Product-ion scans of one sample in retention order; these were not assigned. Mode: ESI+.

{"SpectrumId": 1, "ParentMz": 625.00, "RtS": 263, "mz": [89.0600,114.0920,133.0862,149.0235,166.1225,177.1122,184.1331,201.0468,204.9808,221.1383,265.1635,279.0940,284.2218,309.1918,310.1803,311.1831,312.1941,328.1908,329.1778,330.2061,338.2116,385.1621,508.2995,547.3324,548.3356,564.3588,565.3629,569.3141,569.5553,570.3178,571.3199,583.2937,585.2880,598.4177,620.3990,621.4028], "rel": [12.5,2.3,28.8,4.6,2.3,13.2,4.8,3.7,3.8,3.6,2.9,3.3,2.3,2.6,8.5,6.8,6.3,3.2,3.1,5.6,7.8,8.6,8.5,29.2,7.0,12.2,3.0,100.0,2.9,24.7,5.5,2.4,8.1,2.9,9.3,2.8]}

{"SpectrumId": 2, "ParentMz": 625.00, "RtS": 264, "mz": [89.0599,133.0862,149.0235,166.1227,177.1122,184.1332,201.0472,204.9807,221.1377,265.1639,279.0941,282.1841,284.2224,310.1801,311.1817,312.1949,328.1902,329.1788,330.2058,331.2089,338.2113,385.1623,508.2988,547.3322,548.3354,564.3588,565.3623,569.3138,570.3171,571.3196,583.2927,585.2876,597.2734,598.4170,620.3981,621.4011], "rel": [14.0,30.7,4.1,4.8,14.0,11.0,4.5,3.0,4.2,2.9,4.6,4.5,5.5,7.4,7.6,9.6,5.7,4.1,19.1,3.7,5.9,9.1,7.8,32.2,7.5,12.7,3.4,100.0,24.3,5.1,3.9,7.6,5.1,3.4,10.1,3.1]}

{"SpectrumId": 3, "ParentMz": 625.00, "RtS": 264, "mz": [89.0598,114.0915,133.0863,149.0229,166.1223,177.1121,184.1330,201.0466,208.1124,279.0940,282.1853,284.2220,310.1801,311.1819,312.1946,326.1743,328.1896,329.1819,330.2056,331.2087,338.2114,385.1614,428.2423,508.2991,547.3315,548.3354,564.3581,569.3132,570.3163,571.3197,583.2928,585.2874,597.2725,598.4160,620.3980,621.4021], "rel": [15.5,4.4,33.5,4.7,12.2,15.2,25.2,6.8,6.0,7.1,16.1,11.5,8.9,11.2,20.9,6.7,12.4,7.0,66.2,13.4,4.8,8.8,7.3,6.9,31.7,7.9,13.2,100.0,24.7,4.9,7.0,7.0,14.1,5.6,17.8,4.7]}

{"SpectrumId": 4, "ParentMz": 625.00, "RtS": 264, "mz": [89.0602,91.0542,114.0920,133.0865,149.0243,166.1227,177.1125,184.1333,201.0473,202.1438,208.1123,279.0938,282.1855,283.1874,284.2220,310.1803,311.1818,312.1951,313.1979,326.1753,328.1911,329.1821,330.2064,331.2094,385.1628,428.2430,435.2206,547.3318,564.3586,569.3143,570.3172,583.2940,597.2731,598.4186,620.3998,621.4026], "rel": [7.3,3.8,4.1,17.7,4.4,13.5,7.4,30.1,7.8,4.3,7.6,7.0,25.8,5.6,14.6,6.4,9.8,23.7,4.3,8.2,15.0,6.3,100.0,20.8,4.4,8.4,4.0,14.5,6.3,44.4,11.0,4.8,15.2,5.3,15.2,4.4]}

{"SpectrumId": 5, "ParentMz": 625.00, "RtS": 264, "mz": [89.0603,91.0545,114.0918,133.0866,149.0237,166.1228,177.1121,184.1333,185.1359,201.0472,202.1440,208.1124,279.0939,281.1765,282.1850,283.1910,284.2222,285.2262,310.1801,311.1826,312.1950,313.1982,326.1754,328.1908,329.1840,330.2062,331.2098,421.2404,428.2429,435.2207,547.3320,569.3144,570.3192,597.2729,598.4172,620.3976], "rel": [2.8,3.2,3.3,6.8,3.4,15.9,2.8,32.7,3.6,5.2,5.5,8.1,5.7,3.1,24.8,3.3,16.3,2.6,4.7,7.8,18.6,3.7,8.1,13.3,5.1,100.0,21.2,3.5,5.8,3.9,5.1,15.4,3.5,8.8,2.8,9.1]}

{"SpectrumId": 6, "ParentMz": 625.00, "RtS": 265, "mz": [91.0544,105.0704,114.0916,133.0870,138.1277,149.0236,166.1226,184.1334,185.1362,201.0475,202.1445,208.1121,227.0607,279.0934,281.1776,282.1850,283.1880,284.2224,285.2258,310.1797,311.1821,312.1953,313.1980,326.1756,328.1903,329.1827,330.2064,331.2096,363.0695,421.2393,428.2439,435.2200,449.2005,569.3138,597.2729,620.3985], "rel": [3.3,2.8,3.7,4.2,3.0,3.6,19.5,41.8,4.3,5.3,6.7,8.5,2.7,4.9,2.7,23.3,3.7,20.2,3.4,3.8,8.8,16.2,2.9,8.4,13.4,5.4,100.0,20.3,3.0,4.1,4.2,4.6,2.6,4.9,5.5,6.2]}

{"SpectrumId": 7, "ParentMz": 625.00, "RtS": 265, "mz": [91.0546,114.0919,115.0543,121.1015,131.0846,133.0857,138.1285,149.0242,166.1230,184.1335,185.1366,201.0466,202.1442,208.1126,227.0596,273.1679,279.0949,282.1850,283.1880,284.2223,285.2248,310.1812,311.1824,312.1948,313.1986,326.1756,328.1906,329.1790,330.2067,331.2096,348.2168,363.0690,421.2412,435.2205,479.2479,620.3994], "rel": [4.5,4.6,4.0,3.2,3.6,3.3,3.7,4.8,23.7,51.7,6.2,6.1,8.2,11.7,4.4,3.7,7.2,23.6,4.4,24.3,3.8,3.4,14.2,16.1,3.4,9.6,13.9,4.7,100.0,20.8,3.4,4.0,7.0,7.5,4.3,4.0]}

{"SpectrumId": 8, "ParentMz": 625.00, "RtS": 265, "mz": [91.0542,100.1122,105.0705,114.0917,115.0540,128.0632,131.0851,133.0864,149.0232,166.1227,184.1332,185.1358,201.0469,202.1440,207.0677,208.1124,226.1228,227.0601,273.1673,279.0942,282.1848,284.2223,285.2253,301.1800,311.1824,312.1937,326.1748,328.1902,329.1778,330.2061,331.2094,348.2155,363.0691,421.2404,435.2205,479.2466], "rel": [7.2,5.6,5.5,6.4,6.5,4.6,4.8,5.2,7.1,25.7,56.9,7.1,10.4,9.3,4.7,15.0,5.6,8.3,7.0,10.6,21.6,28.6,4.8,5.3,28.0,20.5,11.7,15.6,8.0,100.0,20.3,5.6,5.6,15.5,12.5,6.3]}

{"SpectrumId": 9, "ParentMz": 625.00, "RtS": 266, "mz": [91.0549,100.1127,105.0705,114.0922,115.0543,133.0866,149.0246,166.1230,184.1335,201.0472,202.1434,208.1129,209.0493,226.1224,227.0599,271.1516,273.1671,279.0933,282.1851,284.2222,301.1805,311.1829,312.1919,326.1755,328.1909,329.1776,330.2062,331.2097,347.2031,348.2163,363.0704,421.2410,435.2203,479.2489,493.2295,607.3685], "rel": [9.9,7.4,8.1,10.6,10.0,8.1,8.7,19.7,45.2,19.0,6.6,17.8,6.0,9.4,13.7,6.4,14.7,15.1,14.5,21.8,11.6,53.3,23.1,9.1,11.7,11.9,100.0,19.1,6.1,8.6,6.0,31.3,22.8,8.0,6.2,7.8]}

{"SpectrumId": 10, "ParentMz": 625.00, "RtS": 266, "mz": [91.0549,100.1128,105.0700,112.1127,114.0915,115.0549,133.0864,149.0239,166.1227,184.1332,201.0467,208.1118,226.1241,227.0598,271.1521,273.1681,279.0937,282.1848,284.2218,301.1803,311.1830,312.1923,328.1898,329.1757,330.2060,331.2098,348.2161,421.2406,422.2455,435.2198,449.2012,449.3106,465.2651,479.2478,531.2210,607.3657], "rel": [11.0,8.9,9.8,8.5,11.3,11.8,10.8,8.4,11.4,25.2,20.3,16.7,14.3,16.3,8.2,23.6,21.0,7.9,12.1,16.1,72.1,28.3,8.2,11.8,100.0,20.5,10.5,44.2,7.9,33.2,8.3,8.4,8.1,8.4,7.9,8.2]}

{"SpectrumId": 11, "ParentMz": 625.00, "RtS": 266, "mz": [91.0546,100.1128,105.0698,112.1124,114.0912,115.0546,128.0629,133.0863,149.0240,157.1336,184.1334,201.0472,208.1124,226.1233,227.0593,243.0923,271.1521,273.1673,279.0940,301.1797,311.1829,312.1926,329.1762,330.2063,331.2090,347.2046,348.2162,421.2401,422.2442,435.2194,449.2008,449.3086,465.2650,479.2467,493.2273,607.3695], "rel": [12.7,12.2,10.2,12.3,14.3,11.8,8.2,11.8,8.2,8.4,10.7,18.7,14.6,10.3,10.2,8.8,10.3,28.4,20.2,15.0,66.7,25.0,10.9,100.0,21.4,8.9,11.2,48.8,8.5,43.5,10.4,10.5,12.9,8.6,8.7,10.3]}

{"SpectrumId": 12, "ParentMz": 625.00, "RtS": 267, "mz": [55.0549,72.0813,77.0388,79.0549,83.0858,84.9599,89.0601,91.0543,100.1127,105.0706,112.1123,114.0914,115.0546,133.0876,157.1346,172.0879,201.0478,208.1133,239.2129,243.0889,273.1680,279.0949,301.1811,308.1659,311.1840,312.1930,329.1767,330.2072,331.2107,347.2058,348.2185,421.2422,435.2211,449.2029,449.3110,465.2670], "rel": [15.0,13.8,20.1,12.7,16.3,26.0,20.1,20.5,31.8,12.9,25.9,18.7,13.8,20.8,17.2,11.9,23.5,14.3,12.7,13.1,36.0,27.1,11.8,11.2,70.3,23.4,13.4,100.0,16.4,11.5,13.0,48.2,50.0,12.6,11.7,11.4]}

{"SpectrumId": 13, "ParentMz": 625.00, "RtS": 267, "mz": [91.0548,100.1125,105.0706,112.1124,114.0916,115.0550,133.0885,157.1337,172.0873,198.0672,201.0474,208.1128,239.2119,243.0897,271.1526,273.1678,279.0936,293.1424,299.2121,308.1650,311.1829,312.1924,329.1747,330.2067,331.2097,347.2038,348.2168,421.2414,422.2469,426.2648,435.2206,449.2021,465.2668,479.2471,493.2275,607.3717], "rel": [20.2,27.0,12.5,26.4,23.7,17.5,25.5,21.2,22.0,26.9,44.1,18.6,14.5,22.5,16.0,38.2,44.4,18.0,19.4,18.9,84.0,28.1,14.0,100.0,18.9,15.8,21.2,62.4,13.1,15.7,68.5,24.8,13.9,16.7,14.4,16.1]}

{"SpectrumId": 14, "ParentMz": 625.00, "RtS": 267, "mz": [84.9602,91.0548,100.1125,105.0699,112.1120,114.0917,115.0543,133.0869,157.1333,172.0870,198.0663,201.0473,239.2121,243.0882,271.1088,271.1524,273.1666,279.0934,293.1427,299.2085,308.1642,311.1824,312.1917,326.1749,329.1778,330.2053,347.2032,348.2158,414.3315,421.2403,422.2440,426.2634,435.2193,449.1991,479.2480,493.2255], "rel": [18.8,22.1,33.3,15.7,29.5,30.2,21.3,23.8,19.2,35.7,40.9,44.6,17.8,36.7,17.6,16.1,32.1,47.1,24.7,16.6,23.6,100.0,28.2,38.7,17.7,75.4,22.3,29.1,17.8,97.8,16.2,27.7,76.2,29.7,20.3,16.4]}

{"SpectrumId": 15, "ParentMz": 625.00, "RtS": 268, "mz": [84.9603,91.0544,100.1126,112.1121,114.0916,115.0546,128.0635,133.0877,169.0902,172.0865,198.0668,201.0476,243.0883,256.0852,271.1079,273.1679,279.0951,284.1651,293.1441,300.1971,308.1649,309.1694,311.1827,312.1919,326.1750,327.1756,330.2060,347.2038,348.2166,414.3330,421.2405,422.2464,426.2663,435.2206,449.2003,493.2271], "rel": [18.5,21.7,25.2,22.3,24.4,19.5,18.0,16.8,20.9,35.3,38.3,47.7,35.9,18.0,26.6,29.9,49.3,29.3,21.8,16.1,28.3,16.0,86.2,24.8,64.9,16.8,42.1,22.4,27.4,26.9,100.0,18.5,31.8,66.9,26.9,16.7]}

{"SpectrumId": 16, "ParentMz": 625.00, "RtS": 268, "mz": [84.9601,91.0547,100.1120,112.1133,114.0916,115.0551,128.0623,149.0233,154.0667,169.0888,172.0869,198.0665,201.0465,243.0892,256.0849,271.1080,273.1673,279.0946,284.1650,300.1964,308.1658,311.1826,312.1909,326.1751,327.1782,328.1909,330.2063,347.2040,348.2169,351.1776,414.3328,421.2410,422.2433,426.2643,435.2206,449.2007], "rel": [14.6,17.4,21.4,14.9,26.1,17.2,13.7,13.3,21.4,29.9,25.1,29.1,41.1,26.9,22.0,36.5,31.3,37.8,53.8,18.6,27.3,63.5,15.1,100.0,24.1,16.3,25.6,17.1,22.6,14.1,30.6,80.4,13.8,29.6,62.0,23.9]}

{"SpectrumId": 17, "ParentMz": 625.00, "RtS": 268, "mz": [84.9602,91.0547,100.1125,114.0919,149.0250,154.0660,169.0890,172.0867,198.0667,201.0474,202.1591,243.0890,256.0850,271.1081,273.1676,279.0942,284.1652,285.1692,293.1440,300.1961,308.1647,309.1683,311.1820,312.1929,326.1755,327.1789,328.1906,329.1807,330.2064,347.2050,348.2178,414.3328,421.2407,426.2646,435.2199,449.2002], "rel": [12.0,12.4,15.1,20.0,10.0,22.9,37.4,11.7,13.4,30.0,12.6,14.5,21.3,35.4,32.5,28.8,60.9,11.6,13.5,14.6,19.8,10.3,35.7,11.0,100.0,22.2,18.9,10.2,14.5,12.4,13.9,24.3,49.0,22.4,47.3,17.6]}

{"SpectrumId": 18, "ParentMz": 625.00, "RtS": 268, "mz": [84.9597,100.1123,114.0918,115.0543,128.0625,133.0870,149.0233,154.0654,169.0891,170.0943,201.0470,202.1591,228.0891,256.0854,271.1082,273.1675,279.0940,284.1649,285.1681,293.1443,300.1968,308.1651,309.1675,311.1822,326.1753,327.1793,328.1898,329.1829,330.2065,340.2267,348.2162,414.3329,421.2399,426.2650,435.2201,449.1993], "rel": [10.1,12.9,17.8,10.7,9.1,11.1,9.0,31.3,53.6,11.7,28.8,15.6,9.8,23.7,40.5,47.8,24.7,82.0,17.7,10.3,12.2,17.8,11.2,28.4,100.0,21.1,25.7,10.3,13.4,13.1,13.0,14.4,43.1,22.8,48.8,15.4]}

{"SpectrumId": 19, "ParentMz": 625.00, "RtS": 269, "mz": [84.9601,91.0545,100.1130,114.0920,115.0551,133.0856,149.0242,154.0659,169.0890,170.0951,201.0472,202.1598,228.0903,256.0852,271.1083,273.1677,279.0944,284.1650,285.1688,293.1528,308.1649,309.1679,311.1825,312.1948,326.1753,327.1777,328.1902,330.2047,340.2286,342.2065,348.2165,421.2412,426.2654,435.2202,436.2236,449.2003], "rel": [10.0,11.0,13.4,18.1,9.4,8.7,9.8,37.6,60.4,12.9,28.1,13.4,8.4,20.2,34.5,62.3,23.5,100.0,21.1,9.4,11.3,9.6,24.0,9.3,76.5,17.1,28.2,13.3,25.0,9.1,12.2,43.0,23.2,49.6,9.0,17.4]}

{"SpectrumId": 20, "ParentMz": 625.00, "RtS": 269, "mz": [84.9603,91.0553,100.1129,112.1132,114.0914,133.0863,149.0238,154.0656,169.0889,170.0952,201.0471,202.1596,256.0845,271.1086,273.1680,274.1712,279.0934,284.1653,285.1681,311.1820,312.1935,326.1754,327.1753,328.1903,330.2063,340.2278,342.2077,348.2161,385.1616,421.2410,422.2453,426.2642,427.2682,435.2197,436.2237,449.1992], "rel": [9.6,11.7,12.2,9.6,15.5,11.0,11.0,34.5,61.3,13.0,33.6,12.0,14.8,24.5,84.5,10.2,25.9,100.0,20.2,27.9,11.6,50.3,13.1,29.8,13.1,36.3,12.4,12.5,10.1,54.1,10.3,36.9,9.3,60.9,11.2,19.4]}

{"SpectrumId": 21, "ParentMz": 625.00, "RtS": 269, "mz": [84.9606,91.0546,100.1133,114.0921,133.0871,149.0239,154.0662,169.0895,201.0466,251.1326,271.1079,273.1678,274.1728,279.0946,284.1653,285.1673,296.2015,311.1821,312.1937,326.1754,328.1914,330.2071,335.1115,340.2281,342.2063,348.2169,385.1616,421.2415,422.2458,426.2645,427.2681,435.2205,436.2232,449.1999,566.4268,613.3398], "rel": [12.4,11.8,13.1,19.2,22.8,14.8,29.2,47.3,32.5,10.8,14.1,100.0,15.0,29.4,77.5,14.3,44.3,33.5,13.2,28.3,26.0,13.8,10.7,43.3,14.3,13.3,12.0,86.9,14.7,58.2,14.8,83.8,14.1,26.9,11.6,27.2]}

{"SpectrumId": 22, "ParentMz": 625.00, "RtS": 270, "mz": [89.0604,114.0917,133.0864,149.0240,154.0661,169.0898,177.1111,194.0978,201.0464,208.1136,227.1068,273.1682,274.1725,279.0938,284.1651,296.2014,297.2048,311.1836,328.1904,340.2276,342.2065,348.2173,385.1613,421.2409,422.2460,426.2642,427.2677,435.2206,436.2236,449.1995,566.4297,588.4104,591.3597,608.3837,613.3404,614.3439], "rel": [4.4,4.6,11.9,4.2,4.2,7.6,3.8,3.7,10.0,4.3,3.9,35.5,4.6,8.2,12.6,100.0,23.2,10.6,5.4,15.3,4.9,4.2,4.2,35.7,6.3,20.6,5.5,31.4,5.6,8.1,4.3,3.9,7.2,5.6,19.7,4.9]}

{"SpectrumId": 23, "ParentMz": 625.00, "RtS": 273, "mz": [194.0966,195.1039,294.1857,295.1886,296.2012,297.2041,613.3406], "rel": [2.1,2.7,12.9,2.9,100.0,18.2,4.1]}

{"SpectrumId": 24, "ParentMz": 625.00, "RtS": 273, "mz": [133.0866,194.0967,195.1045,196.1090,201.0471,208.1132,227.1066,264.1747,273.1673,281.1772,294.1854,294.3592,295.1884,296.2010,297.2042,298.2065,391.2082,591.3583,613.3405], "rel": [3.6,6.3,11.2,2.5,2.0,2.2,5.0,2.8,3.1,2.8,71.5,2.6,16.1,100.0,22.4,2.1,2.8,3.0,8.1]}

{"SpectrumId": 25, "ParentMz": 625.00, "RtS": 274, "mz": [114.0916,133.0873,194.0969,195.1047,196.1096,201.0470,208.1136,227.1069,251.1726,265.1594,269.1906,273.1679,279.0947,294.1857,294.3594,295.1887,296.2009,297.2034,391.2095,613.3403], "rel": [2.5,2.5,6.3,15.4,2.7,2.6,2.7,3.8,2.5,2.8,2.5,3.9,2.7,100.0,3.6,21.7,59.3,13.5,6.1,3.7]}

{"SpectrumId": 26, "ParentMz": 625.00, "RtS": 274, "mz": [114.0918,149.0239,194.0971,195.1049,196.1101,201.0470,205.0799,208.1131,227.1074,251.1759,265.1593,269.1899,273.1677,277.1472,279.0935,279.1624,294.1856,294.3594,295.1887,296.2008,297.2011,311.1829,312.1940,391.2097,392.2137,508.3274], "rel": [3.3,2.8,6.0,14.3,2.8,2.8,2.2,3.7,3.3,3.1,2.8,4.0,5.7,2.4,2.9,2.1,100.0,3.4,21.3,34.1,9.5,2.8,2.3,9.9,2.0,2.1]}

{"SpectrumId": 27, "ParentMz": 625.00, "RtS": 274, "mz": [91.0543,114.0916,115.0546,149.0240,152.0627,155.0843,165.0705,194.0967,195.1051,196.1094,201.0471,205.0811,207.0665,208.1138,209.1295,227.1066,241.1958,251.1763,265.1589,269.1175,269.1908,273.1676,277.1470,279.0936,279.1614,287.2011,294.1856,295.1887,296.2005,297.1998,311.1834,312.1947,330.2069,391.2096,392.2138,508.3279], "rel": [2.8,5.2,2.4,5.1,2.3,2.7,2.8,6.0,15.7,2.7,5.3,3.1,2.7,9.0,2.3,3.8,2.3,4.4,2.8,2.7,5.8,10.5,5.3,5.2,2.7,2.8,100.0,21.9,30.9,11.0,4.6,3.6,2.6,14.5,2.9,3.5]}

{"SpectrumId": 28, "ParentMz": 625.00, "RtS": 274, "mz": [84.9603,91.0541,100.1123,114.0919,115.0550,133.0878,149.0239,165.0704,194.0967,195.1049,201.0471,205.0821,207.0665,208.1133,209.1176,227.1072,251.1791,269.1188,269.1902,273.1678,277.1468,279.0938,279.1627,294.1854,295.1885,296.2005,297.1982,311.1818,312.1946,326.1765,330.2073,340.2279,391.2095,449.3101,508.3278,621.3838], "rel": [4.1,4.3,4.0,9.6,4.5,4.3,11.2,4.0,6.4,18.0,8.2,4.2,6.6,19.5,5.9,6.8,4.7,6.4,8.6,24.2,10.9,7.9,4.8,100.0,20.2,39.1,15.7,9.3,7.3,4.5,5.7,5.4,18.2,5.5,5.5,5.8]}

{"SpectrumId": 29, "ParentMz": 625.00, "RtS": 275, "mz": [91.0544,100.1127,114.0921,115.0551,128.0638,133.0877,149.0237,194.0972,195.1050,201.0468,207.0659,208.1139,209.1176,227.1073,269.1178,269.1900,273.1681,274.1712,277.1468,279.0938,279.1625,294.1856,295.1880,296.1516,296.2005,297.1997,311.1834,312.1950,326.1760,330.2071,340.2276,391.2094,449.3107,508.3284,527.4161,621.3827], "rel": [8.5,9.7,18.8,8.1,8.4,8.9,20.6,9.5,23.6,16.6,11.7,47.2,13.4,11.7,9.6,8.2,42.8,7.5,17.6,18.7,7.7,100.0,22.5,9.7,60.9,25.1,16.6,15.6,9.4,18.0,12.9,20.6,12.3,8.0,8.3,19.4]}

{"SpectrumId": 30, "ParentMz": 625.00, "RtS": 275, "mz": [84.9600,91.0539,100.1124,114.0919,115.0549,133.0872,149.0237,195.1061,201.0471,207.0658,208.1132,209.1163,227.1068,273.1674,277.1466,279.0935,279.1638,282.1851,294.1852,295.1878,296.1520,296.2006,297.2012,311.1812,312.1953,326.1755,330.2063,331.2104,340.2283,391.2120,449.3098,465.2682,527.4169,599.4020,621.3833,622.3862], "rel": [11.3,15.2,14.4,30.0,13.1,15.5,28.3,26.3,29.9,16.9,80.5,19.3,18.5,55.2,19.3,31.2,13.3,45.2,89.4,19.7,19.7,100.0,29.4,22.9,21.6,12.1,86.4,19.7,20.5,18.3,15.3,13.0,20.1,13.2,40.6,11.7]}

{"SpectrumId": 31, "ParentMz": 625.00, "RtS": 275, "mz": [84.9604,91.0545,100.1129,114.0920,133.0876,149.0234,169.0903,186.0920,195.1052,201.0470,207.0667,208.1128,209.1185,227.1063,270.1858,273.1675,279.0935,281.1750,282.1855,283.1880,294.1851,295.1909,296.1523,296.2009,297.2034,311.1830,312.1952,330.2067,331.2096,340.2273,458.2525,465.2677,479.2468,527.4173,599.4026,621.3832], "rel": [4.7,5.0,6.2,11.6,6.7,9.0,6.7,7.6,7.1,11.8,6.9,25.1,6.5,6.3,9.7,13.2,11.9,4.7,55.8,11.9,20.3,4.7,6.5,50.3,13.7,8.4,7.3,100.0,21.1,5.1,6.3,6.2,5.1,7.6,5.2,16.9]}

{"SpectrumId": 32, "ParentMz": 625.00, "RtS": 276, "mz": [91.0543,100.1125,114.0916,133.0870,149.0244,154.0659,169.0893,186.0921,195.1043,201.0477,207.0660,208.1123,209.1187,214.1239,227.1067,270.1856,273.1684,279.0944,281.1772,282.1857,283.1887,285.1869,294.1859,296.1523,296.2012,297.2034,311.1812,312.1949,330.2067,331.2098,332.2156,458.2540,465.2676,479.2481,527.4166,621.3838], "rel": [2.7,3.1,5.1,2.8,5.2,3.6,5.8,7.5,2.7,5.6,2.9,8.8,2.8,2.7,2.8,8.2,3.9,6.1,3.9,59.7,12.9,3.2,6.6,3.5,35.7,8.6,3.2,3.0,100.0,21.3,2.8,5.4,3.7,3.3,2.7,7.3]}

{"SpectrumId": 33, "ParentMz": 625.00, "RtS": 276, "mz": [114.0921,149.0237,154.0659,169.0891,186.0916,201.0479,207.0667,208.1133,214.1229,270.1855,279.0948,281.1778,282.1853,283.1884,285.1858,294.1848,296.2011,297.2033,311.1815,330.2065,330.3906,331.2097,332.2138,458.2534,465.2674,479.2484,621.3843], "rel": [3.2,3.5,3.9,5.0,7.4,3.4,2.0,3.1,2.7,8.5,3.1,3.6,56.3,11.4,2.5,2.8,31.9,6.7,2.3,100.0,2.9,21.6,2.6,5.7,3.2,2.5,4.0]}

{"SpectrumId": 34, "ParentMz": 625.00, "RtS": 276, "mz": [114.0914,133.0878,149.0235,154.0654,169.0893,186.0916,196.1119,201.0474,214.1230,270.1857,271.1897,279.0942,281.1771,282.1855,283.1886,285.1858,296.2012,297.2039,330.2067,330.3909,331.2098,332.2148,458.2540,465.2673,479.2482,621.3813], "rel": [2.8,2.1,3.0,4.0,6.5,8.5,2.1,3.0,3.2,9.6,2.1,2.7,3.6,57.8,11.7,2.0,38.9,8.6,100.0,3.1,21.7,2.6,6.4,3.8,2.7,3.8]}

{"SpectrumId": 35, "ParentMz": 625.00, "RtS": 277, "mz": [100.1126,114.0916,133.0872,149.0239,154.0657,158.0961,169.0890,170.0954,186.0919,196.1122,201.0476,207.0665,211.1111,214.1233,227.1071,270.1857,271.1878,279.0936,281.1771,282.1854,283.1879,285.1325,285.1866,296.2011,297.2040,311.1817,330.2065,330.3906,331.2096,332.2144,414.3319,458.2538,465.2668,479.2462,621.3831], "rel": [2.2,3.3,2.4,3.7,5.0,2.1,7.8,2.2,11.4,2.9,3.8,2.3,2.4,4.3,2.2,12.4,2.5,3.9,4.3,56.4,12.1,2.2,2.0,57.6,12.6,2.8,100.0,2.7,21.4,2.5,3.3,7.2,6.1,4.2,5.6]}

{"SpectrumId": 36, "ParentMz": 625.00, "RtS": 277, "mz": [91.0546,100.1128,114.0917,133.0871,149.0236,154.0660,158.0965,169.0894,186.0918,196.1126,200.0709,201.0472,211.1113,214.1233,227.1076,270.1852,279.0944,281.1765,282.1854,283.1880,285.1318,296.2011,297.2039,311.1816,312.1936,330.2067,331.2101,396.2552,414.3333,458.2541,465.2667,479.2467,527.4169,599.4014,621.3840,622.3864], "rel": [3.0,3.3,5.3,3.6,5.9,6.5,2.9,8.7,14.0,4.4,3.7,6.6,4.5,5.9,3.0,14.3,5.6,4.8,54.9,11.7,3.9,82.7,17.9,5.2,3.6,100.0,21.5,3.3,5.7,7.7,9.1,7.5,3.4,3.5,13.6,3.7]}

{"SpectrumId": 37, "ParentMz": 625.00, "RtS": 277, "mz": [91.0549,100.1126,114.0917,133.0854,149.0238,154.0664,169.0899,186.0918,200.0711,201.0465,211.1117,214.1228,227.1071,270.1859,279.0938,282.1856,283.1869,285.1311,296.2009,297.2037,311.1800,315.1970,329.1755,330.2065,331.2095,396.2554,414.3330,458.2545,465.2663,474.2480,479.2462,493.2266,527.4163,599.4026,621.3836,622.3871], "rel": [5.3,6.0,8.5,6.2,11.0,6.9,9.1,16.9,9.0,10.1,9.2,7.0,5.5,13.9,10.1,45.5,9.5,7.9,100.0,22.4,7.5,5.2,5.3,86.0,17.5,7.3,7.2,7.5,13.0,5.6,16.1,5.3,7.3,9.7,30.7,8.0]}

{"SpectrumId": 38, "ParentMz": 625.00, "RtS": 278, "mz": [100.1128,112.1127,114.0917,133.0861,149.0238,186.0923,200.0709,201.0472,208.1128,211.1119,270.1855,279.0944,282.1855,285.1315,296.2010,297.2032,311.1812,312.1956,315.1966,326.2120,329.1765,330.2064,331.2094,335.1238,396.2534,408.1942,465.2671,474.2486,479.2469,493.2271,499.2299,527.4173,531.2210,599.4025,621.3833,622.3870], "rel": [10.4,8.2,13.0,10.7,23.8,14.0,21.0,16.9,13.0,17.1,10.3,16.8,31.9,16.8,100.0,23.0,10.3,8.5,9.9,8.1,10.8,62.6,11.9,11.3,14.4,8.1,19.6,11.6,28.8,9.8,8.9,16.0,8.6,15.8,55.6,16.6]}

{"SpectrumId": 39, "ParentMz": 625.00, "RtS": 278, "mz": [100.1127,112.1121,114.0919,133.0870,149.0236,156.0811,200.0710,201.0466,208.1129,211.1121,227.0708,227.1063,229.1219,279.0937,279.1620,282.1852,285.1313,294.1851,296.2009,297.2018,305.1017,315.1958,329.1745,330.2051,335.1235,396.2536,408.1948,465.2673,479.2466,493.2273,499.2303,527.4163,531.2205,599.4019,621.3831,622.3865], "rel": [14.1,18.3,21.2,26.1,50.4,15.3,48.7,24.3,34.7,39.2,16.6,14.5,14.1,24.8,27.2,20.7,30.5,18.6,100.0,22.2,13.7,20.9,22.1,44.3,29.1,29.3,23.9,41.7,53.6,19.5,23.1,25.3,14.6,26.6,96.1,28.7]}

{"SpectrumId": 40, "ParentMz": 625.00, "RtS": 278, "mz": [89.0597,100.1125,112.1125,114.0922,133.0859,149.0234,165.0695,199.0312,200.0709,201.0476,208.1124,211.1115,227.0707,229.1229,279.0942,279.1625,285.1314,294.1849,296.2005,297.1918,305.1000,315.1956,328.1913,329.1766,330.2059,335.1239,396.2536,408.1941,465.2667,479.2461,493.2260,499.2302,527.4152,599.4026,621.3826,622.3864], "rel": [18.7,18.5,28.0,23.1,44.6,73.4,19.7,22.6,64.2,35.5,53.6,75.3,26.8,27.7,32.3,51.0,31.4,34.2,62.9,19.6,20.6,43.8,29.2,32.3,25.6,44.7,41.5,43.1,64.1,53.6,24.2,45.6,26.5,30.7,100.0,33.4]}

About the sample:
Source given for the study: cover crops
Study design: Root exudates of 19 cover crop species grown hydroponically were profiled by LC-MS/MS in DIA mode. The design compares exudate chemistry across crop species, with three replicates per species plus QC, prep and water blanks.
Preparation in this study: Root exudates from hydroponic cultures; Acquity UPLC (T3 column) with Xevo G2-XS Q-TOF, positive mode, DIA acquisition.
Material: root exudate
Method: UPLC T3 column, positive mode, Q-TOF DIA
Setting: hydroponic
Data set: CoverCrop RootExudates LCMS/MS DIA
Accession: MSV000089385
